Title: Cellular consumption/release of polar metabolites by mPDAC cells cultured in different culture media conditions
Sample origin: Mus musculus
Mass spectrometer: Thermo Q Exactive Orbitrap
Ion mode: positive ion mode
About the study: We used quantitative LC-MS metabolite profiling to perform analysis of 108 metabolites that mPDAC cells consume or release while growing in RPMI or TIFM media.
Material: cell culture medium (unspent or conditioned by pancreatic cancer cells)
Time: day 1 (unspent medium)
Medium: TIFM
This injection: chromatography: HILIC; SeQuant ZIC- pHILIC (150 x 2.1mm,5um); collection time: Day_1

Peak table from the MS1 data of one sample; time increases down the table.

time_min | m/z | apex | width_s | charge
12.47 | 269.127 | 5.2e4 | 15 | -
12.47 | 637.993 | 4.4e4 | 19 | -
12.49 | 138.067 | 4.0e4 | 7 | -
12.51 | 277.096 | 3.8e4 | 40 | -
12.53 | 249.156 | 1.5e5 | 13 | -
12.53 | 104.073 | 1.3e5 | 5 | -
12.53 | 574.199 | 4.3e4 | 15 | -
12.55 | 114.071 | 5.3e4 | 19 | -
12.57 | 261.122 | 4.6e5 | 40 | -
12.57 | 272.118 | 1.7e5 | 15 | -
12.57 | 316.189 | 6.3e4 | 33 | -
12.57 | 114.063 | 4.3e4 | 29 | -
12.57 | 322.911 | 4.3e4 | 33 | -
12.59 | 104.067 | 6.8e4 | 48 | -
12.59 | 79.990 | 4.8e4 | 42 | -
12.61 | 360.181 | 3.7e4 | 15 | -
12.63 | 308.092 | 1.8e5 | 59 | -
12.65 | 342.203 | 5.9e4 | 42 | -
12.65 | 424.002 | 4.1e4 | 27 | -
12.65 | 257.100 | 4.1e4 | 15 | -
12.67 | 164.921 | 1.3e5 | 11 | -
12.69 | 262.889 | 1.3e5 | 11 | -
12.71 | 257.933 | 1.2e5 | 10 | -
12.71 | 252.978 | 1.0e5 | 8 | -
12.71 | 137.984 | 5.4e4 | 12 | -
12.71 | 375.980 | 4.2e4 | 11 | -
12.71 | 394.354 | 3.8e4 | 57 | -
12.73 | 142.939 | 1.9e5 | 14 | -
12.73 | 183.966 | 1.8e5 | 12 | -
12.73 | 189.160 | 1.3e5 | 22 | -
12.75 | 198.191 | 5.4e5 | 20 | -
12.75 | 129.019 | 6.2e4 | 10 | -
12.75 | 248.023 | 5.2e4 | 6 | -
12.75 | 353.998 | 4.4e4 | 10 | -
12.77 | 334.967 | 1.3e5 | 11 | -
12.77 | 212.106 | 1.2e5 | 37 | -
12.77 | 330.203 | 4.0e4 | 98 | -
12.79 | 297.058 | 4.5e5 | 18 | -
12.79 | 407.044 | 1.3e5 | 8 | -
12.79 | 193.035 | 1.2e5 | 11 | -
12.79 | 216.082 | 7.3e4 | 7 | -
12.79 | 429.014 | 5.3e4 | 14 | -
12.79 | 296.098 | 5.3e4 | 10 | -
12.79 | 197.187 | 4.2e4 | 19 | -
12.81 | 221.037 | 2.6e5 | 11 | -
12.81 | 407.031 | 5.2e4 | 11 | -
12.81 | 398.957 | 3.7e4 | 12 | -
12.83 | 230.991 | 2.4e5 | 11 | -
12.83 | 196.081 | 5.3e4 | 49 | -
12.83 | 356.948 | 5.2e4 | 13 | -
12.83 | 274.042 | 4.5e4 | 10 | -
12.83 | 275.104 | 4.5e4 | 10 | -
12.83 | 262.064 | 4.1e4 | 6 | -
12.83 | 165.068 | 4.1e4 | 54 | -
12.85 | 234.078 | 8.0e5 | 12 | 1
12.85 | 236.056 | 1.3e5 | 7 | -
12.85 | 212.087 | 9.2e4 | 38 | -
12.85 | 250.052 | 5.3e4 | 8 | -
12.85 | 166.065 | 4.8e4 | 48 | -
12.85 | 299.995 | 3.8e4 | 7 | -
12.85 | 122.082 | 3.7e4 | 80 | -
12.85 | 216.067 | 3.7e4 | 6 | -
12.87 | 236.999 | 5.6e5 | 15 | -
12.87 | 298.059 | 8.5e4 | 17 | -
12.87 | 315.159 | 7.5e4 | 10 | -
12.87 | 638.006 | 6.8e4 | 5 | -
12.87 | 326.197 | 6.6e4 | 99 | -
12.87 | 429.027 | 6.3e4 | 12 | -
12.87 | 278.013 | 5.7e4 | 18 | -
12.87 | 104.067 | 5.6e4 | 10 | -
12.87 | 268.105 | 4.8e4 | 31 | -
12.89 | 133.092 | 6.0e5 | 5 | -
12.89 | 230.140 | 1.2e5 | 136 | -
12.89 | 212.085 | 1.2e5 | 46 | -
12.89 | 258.981 | 1.1e5 | 15 | -
12.89 | 299.055 | 6.6e4 | 23 | -
12.89 | 216.124 | 4.8e4 | 28 | -
12.89 | 252.973 | 4.6e4 | 10 | -
12.89 | 163.076 | 4.5e4 | 20 | -
12.91 | 212.128 | 8.5e4 | 42 | -
12.91 | 160.076 | 6.9e4 | 23 | -
12.91 | 662.498 | 6.0e4 | 25 | -
12.91 | 166.087 | 5.4e4 | 37 | -
12.91 | 586.858 | 4.2e4 | 13 | -
12.91 | 86.420 | 4.0e4 | 15 | -
12.93 | 133.104 | 3.3e5 | 20 | -
12.93 | 138.109 | 1.9e5 | 11 | -
12.93 | 116.067 | 8.6e4 | 12 | -
12.93 | 222.113 | 8.5e4 | 20 | -
12.93 | 306.182 | 8.0e4 | 106 | -
12.93 | 278.026 | 7.6e4 | 12 | -
12.93 | 347.107 | 7.0e4 | 8 | -
12.93 | 271.168 | 6.9e4 | 19 | -
12.93 | 172.153 | 6.4e4 | 113 | -
12.93 | 392.288 | 5.9e4 | 44 | -
12.93 | 276.145 | 5.1e4 | 37 | -
12.93 | 451.008 | 4.9e4 | 6 | -
12.93 | 188.958 | 4.6e4 | 10 | -
12.93 | 184.731 | 4.6e4 | 23 | -
12.93 | 97.534 | 4.2e4 | 8 | -
12.93 | 256.784 | 4.1e4 | 28 | -
12.93 | 111.056 | 4.0e4 | 10 | -
12.95 | 70.065 | 7.3e5 | 7 | -
12.95 | 135.102 | 3.9e5 | 7 | 1
12.95 | 339.346 | 3.3e5 | 222 | -
12.95 | 212.140 | 2.0e5 | 271 | -
12.95 | 159.497 | 1.3e5 | 12 | -
12.95 | 140.119 | 1.2e5 | 24 | -
12.95 | 133.073 | 6.8e4 | 20 | -
12.95 | 201.087 | 6.4e4 | 24 | -
12.95 | 259.191 | 6.3e4 | 37 | -
12.95 | 156.102 | 5.1e4 | 21 | -
12.95 | 287.222 | 4.2e4 | 14 | -
12.95 | 115.989 | 4.0e4 | 8 | -
12.97 | 133.102 | 5.0e5 | 10 | -
12.97 | 133.106 | 2.4e5 | 20 | -
12.97 | 133.081 | 2.4e5 | 6 | -
12.97 | 130.107 | 1.6e5 | 26 | -
12.97 | 133.115 | 1.4e5 | 18 | -
12.97 | 133.075 | 1.3e5 | 18 | -
12.97 | 335.024 | 7.9e4 | 5 | -
12.97 | 865.319 | 7.3e4 | 26 | -
12.97 | 244.119 | 7.3e4 | 44 | -
12.97 | 347.094 | 5.5e4 | 8 | -
12.97 | 175.054 | 5.5e4 | 24 | -
12.97 | 294.447 | 5.2e4 | 30 | -
12.97 | 167.082 | 5.1e4 | 44 | -
12.97 | 411.564 | 4.7e4 | 16 | -
12.97 | 237.908 | 4.3e4 | 18 | -
12.97 | 249.185 | 4.2e4 | 12 | -
12.97 | 74.852 | 4.0e4 | 8 | -
12.97 | 218.139 | 3.7e4 | 87 | -
12.99 | 133.092 | 8.7e5 | 8 | -
12.99 | 135.085 | 7.5e5 | 16 | -
12.99 | 120.104 | 6.7e5 | 11 | -
12.99 | 133.112 | 4.7e5 | 6 | -
12.99 | 133.084 | 2.6e5 | 11 | -
12.99 | 138.109 | 2.1e5 | 11 | -
12.99 | 133.108 | 1.7e5 | 10 | -
12.99 | 133.087 | 1.4e5 | 11 | -
12.99 | 211.075 | 1.3e5 | 24 | -
12.99 | 120.084 | 1.2e5 | 13 | -
12.99 | 138.129 | 8.3e4 | 14 | -
12.99 | 225.124 | 6.8e4 | 65 | -
12.99 | 131.082 | 6.7e4 | 82 | -
12.99 | 213.124 | 6.6e4 | 32 | -
12.99 | 199.170 | 5.7e4 | 43 | -
12.99 | 138.100 | 5.5e4 | 11 | -
12.99 | 163.116 | 5.4e4 | 41 | -
12.99 | 256.176 | 5.3e4 | 27 | -
12.99 | 151.016 | 4.9e4 | 13 | -
12.99 | 250.890 | 4.7e4 | 32 | -
12.99 | 153.051 | 4.1e4 | 37 | -
12.99 | 162.562 | 4.0e4 | 13 | -
12.99 | 437.021 | 4.0e4 | 21 | -
12.99 | 182.118 | 4.0e4 | 115 | -
12.99 | 109.809 | 3.9e4 | 23 | -
12.99 | 354.337 | 3.8e4 | 14 | -
13.01 | 137.111 | 7.3e5 | 22 | -
13.01 | 210.090 | 6.4e5 | 16 | -
13.01 | 265.188 | 3.0e5 | 11 | -
13.01 | 74.079 | 2.0e5 | 22 | -
13.01 | 270.204 | 1.2e5 | 11 | -
13.01 | 228.129 | 8.2e4 | 22 | -
13.01 | 438.380 | 7.3e4 | 36 | -
13.01 | 187.108 | 7.2e4 | 17 | -
13.01 | 188.445 | 6.9e4 | 15 | -
13.01 | 159.557 | 6.8e4 | 12 | -
13.01 | 369.089 | 6.3e4 | 8 | -
13.01 | 74.024 | 5.3e4 | 19 | -
13.01 | 187.145 | 5.3e4 | 25 | -
13.01 | 245.196 | 5.2e4 | 32 | -
13.01 | 97.076 | 5.1e4 | 30 | -
13.01 | 208.134 | 5.1e4 | 29 | -
13.01 | 384.584 | 5.0e4 | 25 | -
13.01 | 190.958 | 5.0e4 | 24 | -
13.01 | 89.071 | 4.8e4 | 30 | -
13.01 | 278.212 | 4.8e4 | 55 | -
13.01 | 168.776 | 4.7e4 | 19 | -
13.01 | 158.611 | 4.6e4 | 21 | -
13.01 | 197.556 | 4.5e4 | 26 | -
13.01 | 149.337 | 4.4e4 | 16 | -
13.01 | 186.149 | 4.4e4 | 61 | -
13.01 | 146.713 | 3.9e4 | 14 | -
13.01 | 130.864 | 3.9e4 | 20 | -
13.01 | 309.152 | 3.7e4 | 7 | -
13.01 | 541.359 | 3.7e4 | 11 | -
13.03 | 134.095 | 6.9e5 | 22 | -
13.03 | 139.111 | 2.3e5 | 17 | -
13.03 | 168.139 | 2.2e5 | 336 | -
13.03 | 155.079 | 2.1e5 | 16 | -
13.03 | 344.186 | 1.8e5 | 14 | -
13.03 | 165.114 | 1.6e5 | 209 | -
13.03 | 753.779 | 1.0e5 | 13 | -
13.03 | 201.160 | 9.8e4 | 60 | -
13.03 | 160.181 | 9.7e4 | 8 | -
13.03 | 135.587 | 9.3e4 | 12 | -
13.03 | 200.129 | 8.2e4 | 34 | -
13.03 | 180.102 | 7.1e4 | 43 | -
13.03 | 350.415 | 6.6e4 | 25 | -
